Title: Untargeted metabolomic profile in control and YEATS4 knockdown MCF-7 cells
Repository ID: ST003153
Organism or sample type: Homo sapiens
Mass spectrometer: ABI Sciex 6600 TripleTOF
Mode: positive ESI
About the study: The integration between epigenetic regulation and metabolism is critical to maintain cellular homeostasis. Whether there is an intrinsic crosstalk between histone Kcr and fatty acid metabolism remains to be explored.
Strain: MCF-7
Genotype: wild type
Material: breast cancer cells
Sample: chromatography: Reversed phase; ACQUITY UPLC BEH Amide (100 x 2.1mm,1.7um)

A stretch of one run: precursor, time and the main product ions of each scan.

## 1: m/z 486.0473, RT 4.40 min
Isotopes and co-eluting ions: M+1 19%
Peak m/z: 57.000 225.226 248.091 300.840 312.942 328.052 337.089 428.004 435.052 486.044
I: 0.11 0.11 0.11 0.22 0.22 1.00 0.22 0.22 0.22 0.54

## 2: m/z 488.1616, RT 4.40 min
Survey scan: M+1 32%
Peak m/z: 155.830 158.071 180.862 194.114 214.962 323.087 328.042 329.041 346.005 486.063
I: 0.15 0.15 0.15 0.15 0.15 0.30 0.30 0.30 1.00 0.30

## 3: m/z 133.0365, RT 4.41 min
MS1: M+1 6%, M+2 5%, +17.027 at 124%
Peak m/z: 41.040 42.042 44.051 45.055 58.997 61.014 70.075 72.002 86.100 87.103
I: 0.37 0.34 0.93 0.67 0.27 0.83 0.95 0.47 0.55 1.00

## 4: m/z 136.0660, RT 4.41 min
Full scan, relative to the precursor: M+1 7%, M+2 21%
Peak m/z: 61.012 65.038 67.030 87.101 91.060 92.028 93.058 94.039 119.039 136.064
I: 0.07 0.07 0.07 0.07 0.07 0.14 0.07 0.11 1.00 0.25

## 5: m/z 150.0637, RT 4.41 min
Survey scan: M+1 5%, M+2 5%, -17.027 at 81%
Peak m/z: 44.981 56.051 61.012 74.024 84.046 87.028 102.059
I: 0.03 0.81 1.00 0.06 0.02 0.05 0.03

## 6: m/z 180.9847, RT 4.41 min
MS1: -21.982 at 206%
Peak m/z: 54.987 61.012 71.953 98.979
I: 0.07 0.02 0.03 1.00

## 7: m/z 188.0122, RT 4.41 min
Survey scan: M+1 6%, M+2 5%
Peak m/z: 54.985 56.968 71.952 72.083 81.999 98.979 100.078 103.930 118.068 146.062
I: 0.06 0.06 0.06 0.03 0.06 1.00 0.03 0.05 0.19 0.06

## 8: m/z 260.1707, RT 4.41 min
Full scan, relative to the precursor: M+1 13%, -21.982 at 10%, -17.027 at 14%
Peak m/z: 71.952 84.044 86.099 98.978 130.055 159.002
I: 0.03 0.02 0.06 1.00 0.07 0.02

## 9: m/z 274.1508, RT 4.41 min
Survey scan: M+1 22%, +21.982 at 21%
Peak m/z: 44.051 83.003 86.100 98.976 111.008 124.054 142.066 153.086 168.092 214.104
I: 0.63 0.18 0.45 1.00 0.25 0.35 0.31 0.25 0.25 0.18

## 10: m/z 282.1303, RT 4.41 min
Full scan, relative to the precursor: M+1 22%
Peak m/z: 98.976 112.080 116.993 142.066 150.083 154.051 196.022 199.983 214.104 240.997
I: 0.47 0.04 0.04 0.04 1.00 0.04 0.04 0.04 0.04 0.14

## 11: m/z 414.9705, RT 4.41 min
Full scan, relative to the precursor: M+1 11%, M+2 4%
Peak m/z: 55.961 98.978 150.079 243.054 244.026 256.975 270.055 312.078 314.075 329.097
I: 0.03 0.22 0.09 0.06 0.06 1.00 0.09 0.09 0.12 0.06

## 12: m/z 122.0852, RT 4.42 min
Peak m/z: 41.040 43.061 49.003 49.993 54.034 56.051 57.035 58.035 58.979 69.036
I: 0.52 0.15 0.15 0.15 0.15 0.69 1.00 0.15 0.15 0.17

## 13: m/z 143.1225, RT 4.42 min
Peak m/z: 40.014 43.019 44.050 57.037 60.015 60.954 71.958 83.003 86.095 111.007
I: 0.50 0.50 1.00 0.50 0.50 0.50 0.50 1.00 0.50 1.00

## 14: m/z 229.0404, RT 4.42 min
Peak m/z: 56.963 70.069 71.954 81.999 83.979 86.097 103.924 118.950 142.006 146.921
I: 0.51 0.14 0.20 1.00 0.20 0.51 0.27 0.27 0.20 0.20

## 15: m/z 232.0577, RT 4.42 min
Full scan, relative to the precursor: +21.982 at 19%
Peak m/z: 56.052 60.080 61.014 71.957 82.999 85.029 101.008 104.059 139.025 187.033
I: 0.06 0.09 0.09 0.06 0.12 1.00 0.06 0.06 0.09 0.12

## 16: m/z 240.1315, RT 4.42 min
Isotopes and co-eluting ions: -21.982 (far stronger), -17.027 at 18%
Peak m/z: 40.965 73.034 83.000 86.099 98.979 99.981 178.092 198.987 222.113 240.134
I: 0.06 0.13 0.13 0.13 1.00 0.13 0.19 0.13 0.19 0.13

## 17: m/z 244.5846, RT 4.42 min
Peak m/z: 56.966 65.966 67.985 101.010 102.009 102.972 142.038 143.041 154.937 160.046
I: 0.35 0.35 0.53 0.35 0.35 0.88 1.00 0.35 0.35 0.35

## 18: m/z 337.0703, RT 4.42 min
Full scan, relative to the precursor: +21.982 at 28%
Peak m/z: 81.999 98.976 103.924 115.983 118.952 142.009 154.095 182.090 188.011 196.077
I: 0.34 0.22 0.22 0.22 0.22 0.22 0.22 0.34 1.00 0.22

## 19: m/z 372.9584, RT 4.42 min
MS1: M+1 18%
Peak m/z: 83.119 176.897 199.983 214.964 218.953 226.011 244.039 256.977 270.006 312.935
I: 0.19 0.19 0.19 1.00 0.19 0.19 0.19 0.39 0.19 0.29

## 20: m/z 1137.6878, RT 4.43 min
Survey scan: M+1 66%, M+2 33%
Peak m/z: 53.976 86.871 142.098 169.222 214.962 255.757 274.941 810.938 1134.140 1137.674
I: 0.05 0.05 0.05 0.05 0.09 0.05 0.05 0.09 0.09 1.00

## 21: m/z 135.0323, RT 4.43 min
Peak m/z: 41.037 42.048 43.053 44.052 45.056 46.076 46.961 62.061 63.011 89.123
I: 0.10 0.10 0.20 0.49 0.30 1.00 0.10 0.10 0.10 0.40

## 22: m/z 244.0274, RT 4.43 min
Peak m/z: 83.001 84.999 86.097 101.010 102.982 111.008 112.053 112.922 124.023 140.919
I: 0.18 0.12 0.12 1.00 0.12 0.18 0.12 0.18 0.18 0.18

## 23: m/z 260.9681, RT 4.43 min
Peak m/z: 54.988 56.965 98.977 99.985 102.971 118.090 141.049 146.031 213.260 256.975
I: 0.03 0.07 1.00 0.10 0.27 0.07 0.07 0.07 0.07 0.07

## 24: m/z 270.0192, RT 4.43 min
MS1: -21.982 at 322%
Peak m/z: 56.967 81.998 93.996 98.977 102.954 103.926 104.108 118.950 142.002 188.011
I: 0.50 1.00 0.15 0.24 0.38 0.19 0.15 0.15 0.32 0.76

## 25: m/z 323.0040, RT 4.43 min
Peak m/z: 46.981 54.986 74.051 98.977 104.996 116.074 196.999 214.964 240.999 259.004
I: 0.02 0.04 0.02 0.56 0.04 0.04 0.04 0.04 1.00 0.08

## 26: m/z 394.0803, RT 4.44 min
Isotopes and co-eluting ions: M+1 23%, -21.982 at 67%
Peak m/z: 86.101 98.982 170.031 176.072 198.983 205.039 236.081 252.062 256.972 312.075
I: 0.18 0.27 0.18 0.36 0.18 0.27 0.36 0.45 1.00 0.73

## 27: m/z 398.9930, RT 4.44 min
Peak m/z: 98.980 129.058 130.071 180.984 227.079 241.008 250.103 256.977 270.039 286.035
I: 0.20 0.13 0.13 0.13 0.13 0.13 0.13 1.00 0.13 0.50

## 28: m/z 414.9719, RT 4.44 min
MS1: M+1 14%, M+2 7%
Peak m/z: 70.065 98.979 214.960 219.136 244.026 256.975 267.045 270.064 274.983 314.074
I: 0.05 0.05 0.07 0.05 0.05 1.00 0.05 0.07 0.07 0.07

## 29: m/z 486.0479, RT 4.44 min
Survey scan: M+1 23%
Peak m/z: 97.972 160.982 182.094 256.972 270.055 328.060 337.125 384.011 412.219 442.136
I: 0.06 0.06 0.12 0.31 0.12 1.00 0.12 0.12 0.12 0.12

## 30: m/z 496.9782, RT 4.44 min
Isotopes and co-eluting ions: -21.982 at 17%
Peak m/z: 256.972 328.057 338.988 375.023 393.020 396.004 414.972 436.090 437.067 456.137
I: 1.00 0.27 0.40 0.27 0.27 0.27 0.54 0.27 0.27 0.40

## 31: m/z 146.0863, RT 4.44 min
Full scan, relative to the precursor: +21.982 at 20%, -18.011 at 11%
Peak m/z: 43.020 45.034 69.035 86.063 87.049
I: 0.06 0.03 0.08 1.00 0.06

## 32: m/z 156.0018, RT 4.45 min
Peak m/z: 54.035 56.051 65.969 69.033 82.053 83.063 86.063 93.051 110.076 118.066
I: 0.16 0.24 0.16 0.16 0.32 0.43 0.48 0.32 1.00 0.16

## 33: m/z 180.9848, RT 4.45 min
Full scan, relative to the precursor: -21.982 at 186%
Peak m/z: 54.986 71.954 98.979
I: 0.06 0.03 1.00

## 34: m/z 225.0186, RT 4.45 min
Peak m/z: 44.050 70.065 83.000 84.994 96.082 101.009 101.951 111.007 124.028 154.938
I: 0.06 0.12 1.00 0.06 0.12 0.79 0.15 0.48 0.53 0.09

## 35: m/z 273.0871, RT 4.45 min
Peak m/z: 56.966 85.028 86.100 97.993 98.979 141.982 143.989 153.027 172.058 179.035
I: 0.50 0.50 0.50 1.00 0.75 0.75 0.50 0.50 0.50 0.50

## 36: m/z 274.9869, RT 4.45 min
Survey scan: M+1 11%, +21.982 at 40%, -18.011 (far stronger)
Peak m/z: 82.995 86.096 98.976 102.971 142.066 143.074 169.088 174.047 214.966 256.981
I: 0.10 0.10 1.00 0.21 0.10 0.10 0.10 0.10 0.10 0.10

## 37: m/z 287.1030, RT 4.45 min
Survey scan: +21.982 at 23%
Peak m/z: 56.966 86.096 97.996 98.977 112.008 123.981 141.982 156.005 188.009 214.964
I: 0.40 0.40 0.40 0.40 0.80 0.40 1.00 0.60 0.60 0.60

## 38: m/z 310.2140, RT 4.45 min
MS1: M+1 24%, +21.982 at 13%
Peak m/z: 42.986 56.967 57.071 62.021 86.099 98.977 140.045 170.058 179.036 198.083
I: 0.17 0.34 0.17 0.17 0.34 0.51 0.34 1.00 0.34 0.34

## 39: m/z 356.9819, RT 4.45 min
Peak m/z: 98.976 202.987 205.000 210.035 214.964 227.999 238.019 256.981 257.985 295.008
I: 0.67 0.67 0.67 0.67 1.00 0.67 0.67 0.67 0.67 0.67

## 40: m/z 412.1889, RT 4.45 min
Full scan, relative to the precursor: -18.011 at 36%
Peak m/z: 60.047 136.082 147.044 165.059 182.084 223.113 269.122 286.035 304.051 334.156
I: 0.19 0.09 0.09 0.14 0.34 0.23 0.19 1.00 0.14 0.19

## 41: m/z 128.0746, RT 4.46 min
Peak m/z: 40.958 43.062 44.049 44.973 45.989 46.950 77.109 86.062 87.066 100.919
I: 0.86 0.86 0.86 0.86 0.86 0.86 1.00 1.00 1.00 1.00

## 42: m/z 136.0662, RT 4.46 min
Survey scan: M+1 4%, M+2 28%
Peak m/z: 45.056 49.964 51.949 67.032 91.056 92.026 94.043 109.052 119.038 136.068
I: 0.05 0.02 0.02 0.05 0.05 0.14 0.10 0.05 1.00 0.30

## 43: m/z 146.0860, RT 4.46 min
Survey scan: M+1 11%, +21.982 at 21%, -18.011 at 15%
Peak m/z: 43.019 45.033 69.035 86.062 87.045
I: 0.12 0.04 0.12 1.00 0.07

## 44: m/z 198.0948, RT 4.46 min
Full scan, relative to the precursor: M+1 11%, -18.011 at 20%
Peak m/z: 54.986 71.955 86.063 96.059 98.979 110.074 138.069
I: 0.07 0.03 0.03 0.65 1.00 0.03 0.50

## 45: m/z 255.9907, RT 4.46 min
Peak m/z: 56.966 60.956 83.000 84.003 86.101 98.977 154.937 169.094 196.948 214.960
I: 0.16 0.16 0.16 0.16 0.16 1.00 0.68 0.24 0.32 0.32

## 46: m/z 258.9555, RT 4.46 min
Peak m/z: 56.965 86.096 98.977 99.982 100.970 140.028 141.039 154.933 156.030 170.052
I: 0.14 0.09 1.00 0.14 0.09 0.09 0.09 0.09 0.09 0.09

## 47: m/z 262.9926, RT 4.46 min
Peak m/z: 56.969 69.912 83.001 84.045 86.101 97.068 98.984 101.014 101.979 104.997
I: 0.67 0.33 0.67 0.67 1.00 0.33 0.33 0.67 0.33 1.00

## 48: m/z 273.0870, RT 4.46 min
Peak m/z: 56.967 97.994 98.979 114.961 141.986 154.933 158.092 170.054 178.045 214.962
I: 0.18 0.85 0.27 0.18 1.00 0.18 0.18 0.18 0.18 0.18

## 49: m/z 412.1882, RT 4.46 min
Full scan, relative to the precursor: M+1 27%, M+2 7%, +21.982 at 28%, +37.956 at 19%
Peak m/z: 60.047 74.063 136.067 182.090 223.115 268.026 269.122 286.037 330.050 334.148
I: 0.21 0.08 0.27 0.44 0.17 0.12 0.17 1.00 0.12 0.21

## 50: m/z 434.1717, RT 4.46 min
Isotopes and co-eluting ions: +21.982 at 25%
Peak m/z: 128.037 253.089 271.097 286.042 287.044 303.140 312.075 314.079 330.086 434.166
I: 0.19 0.19 0.95 0.29 0.29 0.19 0.19 0.19 0.19 1.00

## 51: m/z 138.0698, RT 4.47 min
Peak m/z: 43.070 65.035 69.036 78.038 92.052 93.055 94.068 96.056 110.079 118.981
I: 0.40 0.20 0.20 0.20 1.00 0.20 0.80 0.40 0.20 0.20

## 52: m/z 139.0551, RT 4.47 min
Peak m/z: 54.035 56.967 66.037 81.050 93.048 95.064 97.044 121.042 123.095 139.059
I: 0.06 0.60 0.17 0.06 1.00 0.12 0.06 0.34 0.06 0.06

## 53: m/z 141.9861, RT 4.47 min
Peak m/z: 41.960 54.029 54.987 56.983 67.981 70.064 71.954 82.997 93.051 100.976
I: 0.33 0.33 0.67 0.67 0.67 0.33 0.67 0.67 0.33 1.00

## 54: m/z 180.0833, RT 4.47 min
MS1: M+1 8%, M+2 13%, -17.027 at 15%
Peak m/z: 45.035 55.053 56.965 57.073 59.050 63.044 69.069 72.084 96.062 138.071
I: 0.31 0.16 1.00 0.47 0.16 0.31 0.16 0.31 0.63 0.47

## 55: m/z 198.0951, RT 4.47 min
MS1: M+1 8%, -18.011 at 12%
Peak m/z: 69.047 96.058 98.977 110.074 138.071 156.081
I: 0.03 1.00 0.28 0.07 0.91 0.03

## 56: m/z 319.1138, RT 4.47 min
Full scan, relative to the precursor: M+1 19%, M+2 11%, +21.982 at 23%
Peak m/z: 56.966 81.998 96.056 98.977 99.982 100.936 102.955 139.075 188.014 214.964
I: 0.40 0.40 0.40 0.80 0.40 0.40 0.40 0.60 1.00 0.80

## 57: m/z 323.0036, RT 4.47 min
Peak m/z: 98.977 192.005 225.021 240.994 259.008 304.127
I: 0.42 0.03 0.03 1.00 0.08 0.03

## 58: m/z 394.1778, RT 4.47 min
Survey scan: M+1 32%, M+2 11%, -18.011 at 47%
Peak m/z: 86.100 98.977 132.106 169.070 176.072 198.980 236.085 240.994 312.073 334.143
I: 0.37 0.37 0.55 0.55 0.37 0.37 0.55 0.55 1.00 0.55

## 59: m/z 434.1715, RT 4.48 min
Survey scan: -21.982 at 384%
Peak m/z: 132.096 136.072 157.096 166.048 270.062 271.097 289.059 303.138 377.258 390.130
I: 0.06 0.06 0.06 0.06 0.12 1.00 0.12 0.18 0.12 0.12

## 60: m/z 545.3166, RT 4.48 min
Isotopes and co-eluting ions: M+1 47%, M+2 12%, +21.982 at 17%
Peak m/z: 189.132 216.136 240.103 244.138 258.116 315.179 329.201 346.005 357.191 434.166
I: 0.23 0.23 0.47 0.35 1.00 0.23 0.58 0.23 0.64 0.23

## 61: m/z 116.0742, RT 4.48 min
Peak m/z: 41.953 43.032 51.077 58.090 70.068 77.907 87.908 94.041 99.053 116.071
I: 0.21 0.21 0.50 0.25 1.00 0.25 0.25 0.25 0.25 0.25

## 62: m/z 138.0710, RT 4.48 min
Peak m/z: 51.018 55.957 65.038 68.069 69.046 92.053 94.067 96.063 120.047 123.067
I: 0.25 0.25 0.25 0.25 0.50 0.75 0.50 1.00 0.50 0.50

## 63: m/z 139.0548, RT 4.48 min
Peak m/z: 41.041 56.965 66.035 68.054 70.068 93.048 95.064 96.056 98.100 121.042
I: 0.02 1.00 0.41 0.07 0.05 0.90 0.12 0.05 0.05 0.29

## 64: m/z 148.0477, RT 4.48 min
Peak m/z: 45.036 46.997 56.050 56.968 60.087 70.035 74.008 88.042 93.047 121.045
I: 0.10 0.10 0.07 0.07 0.10 0.07 1.00 0.10 0.07 0.07

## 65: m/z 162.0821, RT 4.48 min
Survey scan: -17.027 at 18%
Peak m/z: 41.039 56.050 61.029 70.028 71.052 84.047 85.030 99.049 102.057 116.076
I: 0.06 0.55 0.02 0.02 0.02 1.00 0.04 0.04 0.02 0.05

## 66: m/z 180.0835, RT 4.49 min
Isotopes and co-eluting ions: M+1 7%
Peak m/z: 43.018 45.035 54.009 56.965 69.048 79.873 84.051 96.058 110.074 138.145
I: 0.09 0.19 0.09 1.00 0.09 0.09 0.09 0.92 0.09 0.19

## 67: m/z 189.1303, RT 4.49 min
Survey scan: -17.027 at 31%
Peak m/z: 44.050 69.071 70.067 84.085 86.099 90.057 98.979 101.080 106.971 119.071
I: 0.25 0.10 0.15 0.10 1.00 0.10 0.10 0.10 0.25 0.10

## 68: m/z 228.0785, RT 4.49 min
Peak m/z: 56.965 83.976 85.000 86.097 96.082 98.979 106.968 166.072 182.073 228.076
I: 0.15 0.15 0.15 0.15 0.15 0.22 0.15 0.15 0.15 1.00

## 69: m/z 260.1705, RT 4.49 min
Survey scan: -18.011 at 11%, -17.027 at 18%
Peak m/z: 83.063 84.049 86.100 98.979 130.051
I: 0.03 0.08 0.07 1.00 0.02

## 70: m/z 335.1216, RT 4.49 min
Peak m/z: 91.053 98.977 128.056 159.100 160.049 176.074 186.025 204.042 289.112 335.117
I: 0.09 0.24 0.17 0.09 0.13 0.11 0.11 0.40 0.49 1.00

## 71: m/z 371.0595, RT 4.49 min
Peak m/z: 71.084 111.050 116.079 129.064 184.959 268.026 286.042 311.038 312.068 335.117
I: 0.37 0.37 0.37 0.56 0.37 0.56 1.00 0.56 0.93 0.75

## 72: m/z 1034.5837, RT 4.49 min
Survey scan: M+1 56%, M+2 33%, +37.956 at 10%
Peak m/z: 54.076 111.053 118.119 150.065 169.902 181.791 228.996 230.156 259.282 373.422
I: 0.50 0.50 0.50 0.50 0.50 0.50 0.50 0.50 0.50 1.00

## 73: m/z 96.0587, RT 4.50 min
Peak m/z: 40.936 42.038 44.013 44.961 45.973 46.903 47.050 48.001 54.975 92.921
I: 0.86 0.86 0.86 0.86 0.86 0.86 1.00 0.86 1.00 1.00

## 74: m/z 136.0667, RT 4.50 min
Peak m/z: 40.022 55.031 67.033 90.121 91.054 92.026 94.047 109.020 119.038 136.065
I: 0.03 0.05 0.05 0.05 0.10 0.13 0.05 0.05 1.00 0.28

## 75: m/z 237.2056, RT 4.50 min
Peak m/z: 56.970 57.073 77.017 80.050 86.099 87.072 119.042 125.075 146.064 188.794
I: 0.13 0.13 0.13 0.13 0.13 0.13 0.38 1.00 0.25 0.25

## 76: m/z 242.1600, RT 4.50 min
Peak m/z: 82.997 98.977 99.981 101.009 119.022 138.961 141.043 142.163 170.054
I: 0.05 1.00 0.18 0.03 0.03 0.03 0.07 0.03 0.03

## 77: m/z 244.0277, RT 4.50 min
Peak m/z: 83.001 98.977 99.981 101.012 102.968 111.010 112.053 112.927 124.028 154.937
I: 0.95 0.55 0.22 1.00 0.22 0.44 0.22 0.55 0.33 0.33

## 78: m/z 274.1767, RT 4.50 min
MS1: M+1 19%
Peak m/z: 60.082 71.050 85.031 86.097 98.979 101.011 111.008 126.991 168.092 214.104
I: 0.17 1.00 0.25 0.34 0.50 0.17 0.34 0.17 0.34 0.25

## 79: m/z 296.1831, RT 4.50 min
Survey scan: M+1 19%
Peak m/z: 46.069 57.068 69.077 86.097 132.104 141.987 149.030 173.081 188.020
I: 0.02 0.02 0.02 1.00 0.28 0.02 0.05 0.02 0.02

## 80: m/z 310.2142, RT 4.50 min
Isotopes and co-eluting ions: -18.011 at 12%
Peak m/z: 78.970 80.955 83.978 86.103 170.054 184.008 198.085 228.046 236.143 286.045
I: 0.50 0.25 0.25 0.50 1.00 0.50 0.50 0.50 0.75 0.50

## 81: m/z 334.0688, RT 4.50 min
Peak m/z: 59.074 64.920 70.981 82.885 84.074 86.103 100.122 115.013 176.070 203.035
I: 0.17 0.17 0.17 0.17 0.17 0.17 0.17 0.34 1.00 0.34

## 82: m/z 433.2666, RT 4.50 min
Peak m/z: 86.100 129.106 130.094 146.067 147.119 244.023 260.208 286.040 332.032 433.265
I: 0.45 0.45 0.30 0.45 0.45 0.59 0.45 0.74 0.45 1.00

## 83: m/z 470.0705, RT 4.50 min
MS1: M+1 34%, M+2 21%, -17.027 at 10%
Peak m/z: 54.993 84.079 96.045 198.965 252.062 256.972 312.072 328.052 410.045 433.270
I: 0.17 0.17 0.17 0.35 0.35 0.35 0.35 1.00 0.69 0.35

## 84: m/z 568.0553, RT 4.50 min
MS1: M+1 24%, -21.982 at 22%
Peak m/z: 151.984 185.114 189.805 241.092 299.778 313.243 328.039 410.053 470.194 486.050
I: 0.17 0.17 0.17 0.17 0.17 0.17 0.51 0.95 0.34 1.00

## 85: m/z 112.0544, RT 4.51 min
Peak m/z: 40.017 41.033 42.033 43.030 67.026 68.019 70.069 81.048 86.104 95.030
I: 0.29 0.29 0.33 0.67 0.33 0.67 0.33 0.33 0.33 1.00

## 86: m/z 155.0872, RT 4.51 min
Peak m/z: 42.036 43.065 68.053 84.052 95.066 109.078 110.086 120.079 137.077 155.089
I: 0.15 0.15 0.30 0.30 1.00 0.30 0.45 0.30 0.30 0.45

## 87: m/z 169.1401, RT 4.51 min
Peak m/z: 43.018 57.069 79.057 96.046 98.048 106.074 124.081 134.066 137.052 152.076
I: 0.12 0.24 0.37 0.37 0.24 0.24 0.24 1.00 0.24 0.37

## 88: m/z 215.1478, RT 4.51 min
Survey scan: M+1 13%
Peak m/z: 70.067 98.977 112.924 154.940
I: 1.00 0.10 0.03 0.06

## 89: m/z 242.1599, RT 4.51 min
Peak m/z: 54.987 56.086 70.067 82.999 98.976 99.984 101.011 111.008 141.048 159.053
I: 0.02 0.02 0.27 0.08 1.00 0.20 0.04 0.04 0.08 0.04

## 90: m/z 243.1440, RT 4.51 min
Peak m/z: 54.987 56.966 58.981 71.952 98.977 99.980 100.976 102.009 102.971 142.042
I: 0.13 0.25 0.13 0.13 1.00 0.38 0.68 0.25 0.51 0.25

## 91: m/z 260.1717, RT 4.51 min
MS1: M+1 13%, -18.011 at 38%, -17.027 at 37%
Peak m/z: 83.061 84.047 86.100 98.977 132.108 242.154
I: 0.07 0.07 0.05 1.00 0.03 0.02

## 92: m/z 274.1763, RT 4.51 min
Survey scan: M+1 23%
Peak m/z: 60.080 71.050 74.010 83.001 85.029 86.103 98.976 113.064 168.094 214.093
I: 0.27 1.00 0.13 0.13 0.20 0.20 0.94 0.27 0.33 0.46

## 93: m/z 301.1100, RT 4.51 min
Peak m/z: 56.967 72.961 98.977 123.061 130.936 140.046 153.029 170.052 188.059 240.999
I: 0.20 0.10 0.20 1.00 0.20 0.20 0.15 0.53 0.15 0.20

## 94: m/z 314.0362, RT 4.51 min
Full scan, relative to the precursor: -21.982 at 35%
Peak m/z: 57.071 104.111 150.065 184.081 196.952 200.986 214.966 218.988 232.975 244.162
I: 0.25 0.50 0.50 0.75 0.50 1.00 1.00 0.50 0.50 0.50

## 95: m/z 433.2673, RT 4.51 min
Peak m/z: 48.921 70.052 86.097 146.069 147.119 244.032 260.197 286.045 302.167 332.047
I: 0.25 0.25 0.50 0.50 1.00 0.75 0.75 0.50 0.50 0.50

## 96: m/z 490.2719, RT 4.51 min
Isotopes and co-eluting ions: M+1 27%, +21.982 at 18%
Peak m/z: 72.084 143.086 147.110 202.859 231.097 232.912 240.140 241.151 249.110 472.262
I: 0.50 0.25 0.25 0.25 1.00 0.25 0.50 0.25 0.50 0.50

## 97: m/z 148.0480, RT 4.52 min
Peak m/z: 45.033 46.032 46.998 56.052 58.066 60.085 62.979 74.008 84.043 106.969
I: 0.15 0.07 0.15 0.15 0.07 0.07 0.07 1.00 0.07 0.15

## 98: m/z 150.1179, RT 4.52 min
Peak m/z: 42.035 44.979 56.050 61.012 70.066 74.024 84.045 87.027 102.060
I: 0.03 0.03 0.65 1.00 0.04 0.09 0.03 0.06 0.03

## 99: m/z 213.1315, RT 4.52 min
Peak m/z: 44.981 56.049 56.965 58.997 61.011 98.976 102.057 104.055 105.042 197.101
I: 0.10 0.87 0.10 0.10 1.00 0.29 0.20 0.20 0.20 0.20

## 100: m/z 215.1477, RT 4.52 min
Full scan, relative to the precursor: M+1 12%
Peak m/z: 70.066 98.977 154.940
I: 1.00 0.10 0.06

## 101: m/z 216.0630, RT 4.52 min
Peak m/z: 43.052 60.027 69.939 70.068 71.069 81.035 82.000 84.083 98.975 110.029
I: 0.04 0.04 0.04 1.00 0.21 0.04 0.04 0.04 0.71 0.08

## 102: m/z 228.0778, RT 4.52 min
Peak m/z: 56.963 64.908 70.065 71.069 82.983 83.975 96.947 98.980 183.077 210.068
I: 0.33 0.33 1.00 0.67 0.33 0.67 0.67 1.00 0.67 0.67

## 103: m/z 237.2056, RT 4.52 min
Peak m/z: 56.966 72.081 86.095 87.104 89.112 98.983 118.064 125.075 146.069 220.150
I: 0.15 0.15 0.15 0.15 0.15 0.15 0.31 1.00 0.31 0.31

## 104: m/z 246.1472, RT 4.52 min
Peak m/z: 49.005 60.083 72.082 85.029 86.097 96.947 98.977 100.944 103.012 143.123
I: 0.20 0.40 0.40 1.00 0.60 0.40 0.40 0.40 0.40 0.40

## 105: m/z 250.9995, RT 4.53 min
Peak m/z: 55.981 56.967 59.055 72.083 72.915 74.954 81.046 83.984 196.977 223.983
I: 0.14 0.14 0.14 0.14 0.14 0.14 0.29 0.14 0.29 1.00

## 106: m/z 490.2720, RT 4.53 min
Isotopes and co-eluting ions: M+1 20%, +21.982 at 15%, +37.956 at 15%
Peak m/z: 72.084 85.941 98.998 134.061 143.091 180.973 189.089 204.767 215.112 436.849
I: 1.00 0.50 0.50 0.50 0.50 0.50 0.50 0.50 0.50 1.00

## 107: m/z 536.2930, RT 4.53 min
Peak m/z: 132.107 147.067 155.087 221.079 240.177 268.173 281.061 337.202 415.051 536.292
I: 0.17 0.29 0.29 0.17 0.17 0.29 0.38 0.17 0.29 1.00

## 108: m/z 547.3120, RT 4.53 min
Peak m/z: 70.065 155.090 184.081 212.120 281.063 283.187 311.182 354.222 382.220 529.298
I: 0.14 0.14 0.14 0.14 0.14 0.73 1.00 0.71 0.20 0.20

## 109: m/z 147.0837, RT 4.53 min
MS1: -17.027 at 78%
Peak m/z: 45.034 56.051 64.929 70.050 75.944 77.041 78.049 79.042 84.080 91.054
I: 0.20 0.20 0.60 0.20 0.20 0.20 0.20 0.20 1.00 0.40

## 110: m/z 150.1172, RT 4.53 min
Peak m/z: 44.049 44.981 56.051 61.012 70.065 74.025 84.047 87.027 88.079 102.057
I: 0.02 0.03 0.70 1.00 0.05 0.09 0.04 0.07 0.02 0.03

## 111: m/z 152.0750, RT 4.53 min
Peak m/z: 46.975 56.050 61.011 62.014 63.006 74.026 79.057 87.030 89.023 106.063
I: 0.08 1.00 0.22 0.08 0.82 0.15 0.08 0.08 0.11 0.08

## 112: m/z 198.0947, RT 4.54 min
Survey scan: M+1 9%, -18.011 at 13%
Peak m/z: 54.986 71.953 96.056 98.979 138.069
I: 0.09 0.04 0.64 1.00 0.67

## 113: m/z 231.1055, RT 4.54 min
Peak m/z: 56.968 84.048 85.035 96.057 98.979 99.984 108.018 130.053 138.071 140.041
I: 0.13 0.30 0.09 0.25 1.00 0.13 0.09 0.17 0.22 0.09

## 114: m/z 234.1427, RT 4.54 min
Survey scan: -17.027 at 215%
Peak m/z: 43.003 83.049 98.980 102.974 111.048 115.063 123.067 154.938 155.073 173.086
I: 0.18 0.53 0.35 0.35 1.00 0.35 0.35 0.35 0.88 0.35

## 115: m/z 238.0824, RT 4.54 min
Peak m/z: 56.964 59.053 74.024 84.047 98.980 102.053 125.072 126.060 128.073 174.080
I: 0.67 1.00 0.67 1.00 0.67 0.67 0.67 0.67 0.67 0.67

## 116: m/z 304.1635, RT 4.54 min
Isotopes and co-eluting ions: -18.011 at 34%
Peak m/z: 56.965 74.059 86.097 97.012 114.058 130.936 177.940 202.941 262.970 286.071
I: 0.67 1.00 0.33 0.33 0.67 0.67 0.67 0.67 0.67 0.67

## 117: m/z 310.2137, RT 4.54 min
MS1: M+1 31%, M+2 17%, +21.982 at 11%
Peak m/z: 45.046 57.075 101.059 152.074 168.064 170.056 180.074 183.001 198.083 236.132
I: 0.14 0.14 0.28 0.28 0.28 0.56 1.00 0.28 0.28 0.28

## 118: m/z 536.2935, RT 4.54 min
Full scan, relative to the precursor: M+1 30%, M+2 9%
Peak m/z: 86.099 155.083 268.173 269.120 281.063 337.202 355.206 415.057 503.130 518.272
I: 0.28 0.53 0.53 0.37 1.00 0.28 0.46 0.46 0.28 0.58
